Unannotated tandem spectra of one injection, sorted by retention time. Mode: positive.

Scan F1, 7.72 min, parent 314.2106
large [above 25% of base peak] | 175.0591; 188.0781; 189.0747; 312.2052; 314.2062
small [below 25%] | 146.0575; 158.0649; 159.0699; 172.0795; 174.0542; 176.0656; 186.0531; 192.0600; 210.0871; 228.1422; 230.1105; 245.1220; 268.2048; 312.3620

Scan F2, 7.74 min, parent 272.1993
large [above 25% of base peak] | 159.0655; 184.0719; 270.1824; 272.1953
small [below 25%] | 147.0647; 158.0617; 160.0665; 168.0798; 172.0754; 173.0720; 175.0640; 176.0642; 183.0591; 185.0774; 187.0477; 188.0653; 270.3259

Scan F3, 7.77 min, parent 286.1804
large [above 25% of base peak] | 175.0618; 186.0540; 286.1762
small [below 25%] | 132.0430; 145.0546; 146.0592; 147.0653; 158.0584; 159.0617; 172.0815; 174.0527; 176.0589; 184.0788; 187.0565; 188.0736; 189.0774; 190.0767; 200.0699; 201.0701; 202.0897; 216.0984; 226.1622; 260.2054; 272.1849; 284.1947

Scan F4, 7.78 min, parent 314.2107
large [above 25% of base peak] | 175.0628; 314.2072
small [below 25%] | 121.9723; 159.0651; 172.0703; 174.0525; 176.0704; 184.0725; 186.0558; 188.0690; 189.0674; 190.0767; 200.0644; 201.0754; 203.0870; 212.0771; 228.1122; 230.1190; 258.2350; 268.2035; 286.2321; 312.1867

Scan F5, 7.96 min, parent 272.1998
large [above 25% of base peak] | 159.0674; 184.0735; 270.1821; 272.1993
small [below 25%] | 130.0638; 146.0619; 159.0007; 160.0715; 162.0533; 168.0923; 172.0752; 173.0786; 175.0597; 176.0563; 183.1028; 185.0780; 186.0890; 187.0886; 188.0695; 200.0643; 202.0798; 214.1042; 228.0929; 246.1496

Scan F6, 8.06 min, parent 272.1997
large [above 25% of base peak] | 172.0725; 270.1874; 272.2001
small [below 25%] | 146.0627; 158.0545; 159.0673; 160.0803; 168.0864; 173.0807; 175.0644; 176.0656; 183.0606; 184.0736; 185.0800; 185.1535; 186.0719; 188.0705; 202.0809; 218.1169; 228.1037; 230.2168; 268.7653; 268.9614

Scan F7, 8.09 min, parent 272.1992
large [above 25% of base peak] | 184.0722; 270.1869; 272.2006
small [below 25%] | 104.0520; 117.0615; 120.0387; 143.8155; 146.0639; 147.0700; 159.0674; 160.0655; 168.0751; 172.0796; 173.0858; 175.0609; 176.0671; 183.0707; 185.0812; 186.0863; 188.0633; 189.0749; 194.9076; 198.0931; 202.0825

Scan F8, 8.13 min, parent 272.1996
large [above 25% of base peak] | 159.0695; 172.0785; 184.0766; 185.0888; 186.0917; 270.1882
small [below 25%] | 147.0749; 171.1375; 173.0868; 175.0670; 176.0672; 177.0412; 187.0595; 188.0722; 214.0804; 216.0903

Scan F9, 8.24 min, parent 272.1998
large [above 25% of base peak] | 159.0699; 175.0603; 184.0779; 270.1859; 272.1970
small [below 25%] | 104.0513; 133.0547; 146.0628; 147.0659; 158.0547; 160.0805; 168.0800; 172.0766; 185.0800; 186.0829; 188.0686; 189.0685; 192.0601; 199.0979; 200.0655; 212.1061; 229.1255

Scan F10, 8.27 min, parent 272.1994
large [above 25% of base peak] | 270.1845; 272.2003
small [below 25%] | 156.9428; 159.0693; 160.0805; 168.0794; 172.0797; 175.0655; 176.0658; 184.0753; 185.0806; 186.0620; 191.8658; 200.1016; 217.1017; 233.2249

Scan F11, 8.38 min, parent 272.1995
large [above 25% of base peak] | 159.0634; 184.0733; 185.0809; 272.1976
small [below 25%] | 147.0421; 160.0683; 168.0806; 172.0785; 174.0830; 184.9274; 186.0768; 188.0611; 242.0372; 270.1861

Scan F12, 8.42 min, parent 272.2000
large [above 25% of base peak] | 159.0667; 184.0753; 270.1778; 272.1971
small [below 25%] | 145.0461; 147.0606; 160.0663; 168.0795; 172.0778; 173.0778; 175.0586; 176.0638; 178.0315; 185.0789; 186.0747; 187.0664; 188.0645; 198.0901; 201.0771; 207.0289; 211.1024; 214.0764; 225.8830

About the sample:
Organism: Pseudomonas aeruginosa
MS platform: microTOF LC
Study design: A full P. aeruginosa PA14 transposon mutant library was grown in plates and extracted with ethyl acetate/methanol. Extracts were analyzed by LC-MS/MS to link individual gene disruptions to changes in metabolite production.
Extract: ethyl acetate/methanol
Genotype: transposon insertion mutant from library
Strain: PA14
Project: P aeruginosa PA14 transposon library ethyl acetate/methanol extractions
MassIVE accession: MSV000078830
